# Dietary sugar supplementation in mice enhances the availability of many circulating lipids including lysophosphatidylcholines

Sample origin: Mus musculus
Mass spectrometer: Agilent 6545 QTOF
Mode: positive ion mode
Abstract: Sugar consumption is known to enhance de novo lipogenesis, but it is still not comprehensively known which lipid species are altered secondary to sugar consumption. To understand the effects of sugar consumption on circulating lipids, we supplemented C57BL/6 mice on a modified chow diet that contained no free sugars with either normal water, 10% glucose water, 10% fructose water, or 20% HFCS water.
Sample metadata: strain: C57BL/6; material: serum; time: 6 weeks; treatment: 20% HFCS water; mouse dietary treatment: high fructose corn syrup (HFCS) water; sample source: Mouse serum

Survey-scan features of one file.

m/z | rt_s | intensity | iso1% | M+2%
572.4 | 360 | 3.4e2 | - | -
421.4 | 361 | 5.4e2 | - | -
588.8 | 361 | 3.5e2 | - | -
310.3 | 361 | 1.5e3 | 32 | -
394.4 | 361 | 1.3e3 | - | -
342.4 | 361 | 4.5e2 | - | -
1298.7 | 361 | 4.1e2 | - | -
264.9 | 362 | 3.7e2 | - | -
438.4 | 362 | 1.8e3 | - | -
328.4 | 362 | 1.5e3 | 26 | -
748.8 | 363 | 9.4e2 | - | -
424.4 | 363 | 1.0e3 | - | -
321.2 | 364 | 6.8e2 | - | -
804.5 | 364 | 5.2e2 | - | -
350.3 | 364 | 4.1e2 | - | -
333.3 | 364 | 8.0e2 | - | -
864.5 | 364 | 3.4e2 | - | -
407.3 | 365 | 3.8e2 | - | -
748.8 | 366 | 8.4e2 | - | -
281.3 | 366 | 3.8e2 | - | -
1342.7 | 367 | 3.8e2 | - | -
1144.7 | 368 | 5.4e2 | - | -
908.6 | 368 | 3.3e2 | - | -
666.4 | 369 | 4.3e2 | - | -
283.3 | 371 | 1.5e3 | - | -
377.3 | 371 | 9.6e2 | - | -
748.8 | 371 | 9.3e2 | - | -
380.3 | 371 | 7.7e2 | - | -
363.3 | 371 | 6.4e2 | - | -
442.4 | 371 | 4.5e2 | - | -
528.4 | 371 | 3.4e2 | - | -
376.3 | 372 | 1.4e3 | - | -
398.4 | 372 | 5.2e2 | - | -
702.5 | 372 | 5.1e2 | - | -
450.4 | 372 | 3.3e2 | - | -
412.9 | 372 | 5.0e2 | - | -
484.4 | 373 | 3.6e2 | - | -
220.2 | 374 | 6.2e2 | - | -
572.4 | 374 | 3.8e2 | - | -
678.5 | 374 | 3.3e2 | - | -
298.3 | 374 | 5.9e2 | - | -
548.4 | 374 | 3.5e2 | - | -
441.4 | 375 | 1.3e3 | - | -
455.5 | 375 | 5.2e2 | - | -
610.8 | 376 | 3.5e2 | - | -
319.3 | 378 | 8.2e2 | - | -
659.5 | 378 | 3.8e2 | - | -
508.4 | 379 | 1.4e3 | 30 | -
358.4 | 380 | 5.4e2 | - | -
462.8 | 380 | 3.9e2 | - | -
614.5 | 381 | 1.0e3 | - | -
506.2 | 381 | 6.6e2 | - | -
658.5 | 382 | 7.6e2 | - | -
440.4 | 382 | 3.4e2 | - | -
536.4 | 383 | 3.6e2 | - | -
489.2 | 383 | 1.1e3 | - | -
321.2 | 383 | 6.4e2 | - | -
433.2 | 384 | 2.2e3 | 21 | -
430.4 | 384 | 8.3e2 | - | -
511.2 | 384 | 4.8e2 | - | -
275.3 | 385 | 4.8e2 | - | -
636.4 | 386 | 4.7e2 | - | -
615.5 | 387 | 4.7e2 | - | -
440.4 | 389 | 7.9e2 | - | -
335.3 | 391 | 8.0e2 | - | -
396.4 | 391 | 4.5e2 | - | -
374.3 | 392 | 1.0e3 | - | -
453.4 | 392 | 1.4e3 | 33 | -
237.1 | 393 | 7.4e2 | - | -
500.4 | 393 | 4.6e2 | - | -
462.8 | 393 | 4.2e2 | - | -
283.3 | 393 | 1.4e3 | - | -
396.4 | 393 | 3.6e2 | - | -
672.4 | 393 | 3.4e2 | - | -
486.3 | 394 | 7.4e2 | - | -
571.5 | 394 | 5.0e2 | - | -
528.4 | 395 | 3.9e2 | - | -
952.6 | 395 | 3.4e2 | - | -
526.4 | 395 | 1.6e3 | - | -
570.5 | 395 | 1.5e3 | - | -
616.5 | 395 | 3.9e2 | - | -
237.1 | 396 | 8.2e2 | - | -
496.3 | 396 | 3.6e2 | - | -
263.2 | 397 | 4.1e2 | - | -
572.4 | 397 | 3.5e2 | - | -
820.5 | 397 | 3.4e2 | - | -
527.4 | 399 | 5.4e2 | - | -
257.3 | 399 | 4.3e2 | - | -
892.5 | 399 | 3.7e2 | - | -
214.9 | 400 | 3.7e2 | - | -
353.3 | 402 | 4.0e2 | - | -
952.6 | 402 | 3.7e2 | - | -
616.5 | 402 | 4.2e2 | - | -
440.4 | 402 | 3.4e2 | - | -
184.1 | 403 | 1.5e3 | - | -
1166.7 | 403 | 3.5e2 | - | -
748.8 | 404 | 8.9e2 | - | -
293.3 | 404 | 7.6e2 | - | -
990.7 | 404 | 4.9e2 | - | -
546.4 | 404 | 4.9e2 | - | -
716.4 | 404 | 4.5e2 | - | -
482.4 | 404 | 1.6e3 | - | -
453.4 | 404 | 4.8e2 | - | -
484.4 | 404 | 3.6e2 | - | -
263.2 | 406 | 3.5e2 | - | -
748.8 | 408 | 8.1e2 | - | -
321.2 | 409 | 9.3e2 | - | -
908.6 | 409 | 3.7e2 | - | -
499.3 | 410 | 4.1e2 | - | -
411.2 | 411 | 2.0e3 | - | -
483.4 | 411 | 5.1e2 | - | -
239.1 | 411 | 4.1e2 | - | -
512.3 | 411 | 8.2e2 | - | -
528.9 | 411 | 3.4e2 | - | -
434.8 | 411 | 3.4e2 | - | -
498.3 | 412 | 1.4e3 | - | -
412.2 | 413 | 6.5e2 | - | -
864.5 | 413 | 3.7e2 | - | -
264.9 | 414 | 3.7e2 | - | -
369.1 | 414 | 4.8e2 | - | -
484.4 | 414 | 3.8e2 | - | -
836.8 | 415 | 3.7e2 | - | -
1100.8 | 415 | 3.9e2 | - | -
438.4 | 416 | 1.4e3 | - | -
315.2 | 416 | 3.6e2 | - | -
443.3 | 417 | 3.8e2 | - | -
1320.7 | 417 | 3.5e2 | - | -
307.3 | 418 | 4.4e2 | - | -
616.5 | 418 | 3.4e2 | - | -
195.1 | 419 | 3.8e2 | - | -
650.4 | 420 | 1.8e3 | 40 | -
892.5 | 420 | 3.9e2 | - | -
264.9 | 421 | 3.3e2 | - | -
512.3 | 422 | 5.1e2 | - | -
528.9 | 422 | 3.3e2 | - | -
407.4 | 423 | 3.5e2 | - | -
482.3 | 424 | 8.8e2 | - | -
341.3 | 424 | 4.1e2 | - | -
411.2 | 425 | 8.9e2 | - | -
394.4 | 425 | 5.5e2 | - | -
1166.7 | 425 | 4.0e2 | - | -
257.3 | 425 | 4.2e2 | - | -
390.9 | 425 | 3.8e2 | - | -
588.8 | 427 | 3.3e2 | - | -
184.1 | 431 | 9.3e2 | - | -
722.3 | 432 | 1.3e3 | - | -
744.3 | 433 | 4.8e2 | - | -
920.3 | 433 | 4.1e2 | - | -
292.3 | 433 | 4.4e2 | - | -
506.4 | 433 | 3.7e2 | - | -
352.3 | 434 | 6.6e2 | - | -
723.3 | 434 | 4.2e2 | - | -
372.4 | 434 | 5.7e2 | - | -
672.4 | 436 | 4.6e2 | - | -
528.9 | 437 | 3.9e2 | - | -
748.8 | 438 | 7.0e2 | - | -
543.3 | 438 | 3.3e2 | - | -
672.5 | 439 | 4.6e2 | - | -
608.4 | 439 | 5.6e2 | - | -
814.8 | 439 | 4.7e2 | - | -
425.3 | 440 | 4.4e2 | - | -
462.8 | 440 | 4.2e2 | - | -
990.7 | 440 | 3.7e2 | - | -
171.1 | 440 | 8.0e2 | - | -
609.4 | 440 | 3.9e2 | - | -
420.3 | 441 | 1.2e3 | - | -
490.4 | 441 | 4.2e2 | - | -
390.3 | 444 | 4.7e2 | - | -
908.6 | 444 | 3.8e2 | - | -
676.5 | 444 | 3.6e2 | - | -
716.4 | 445 | 3.4e2 | - | -
628.5 | 445 | 4.8e2 | - | -
672.5 | 446 | 4.6e2 | - | -
752.4 | 446 | 1.8e3 | 60 | -
352.3 | 446 | 3.9e2 | - | -
847.5 | 446 | 3.8e2 | - | -
412.9 | 446 | 3.5e2 | - | -
581.2 | 446 | 3.3e2 | - | -
710.4 | 447 | 1.4e3 | 40 | -
1360.7 | 447 | 6.1e2 | 93 | -
888.5 | 447 | 4.0e2 | - | -
696.4 | 447 | 5.3e2 | - | -
874.5 | 447 | 4.4e2 | 81 | -
892.5 | 447 | 4.0e2 | - | -
697.3 | 448 | 6.8e2 | - | -
1290.6 | 448 | 5.7e2 | 64 | -
835.3 | 448 | 5.0e2 | - | -
918.6 | 448 | 1.3e3 | 57 | -
430.4 | 449 | 8.3e2 | - | -
677.3 | 449 | 4.3e2 | - | -
864.5 | 452 | 3.7e2 | - | -
338.3 | 453 | 4.0e2 | - | -
504.3 | 453 | 9.7e2 | - | -
341.3 | 453 | 6.2e2 | - | -
680.3 | 454 | 5.5e2 | - | -
622.4 | 454 | 1.1e3 | 36 | -
420.3 | 454 | 6.4e2 | - | -
283.3 | 455 | 1.6e3 | - | -
425.3 | 456 | 3.7e2 | - | -
792.8 | 456 | 8.0e2 | - | -
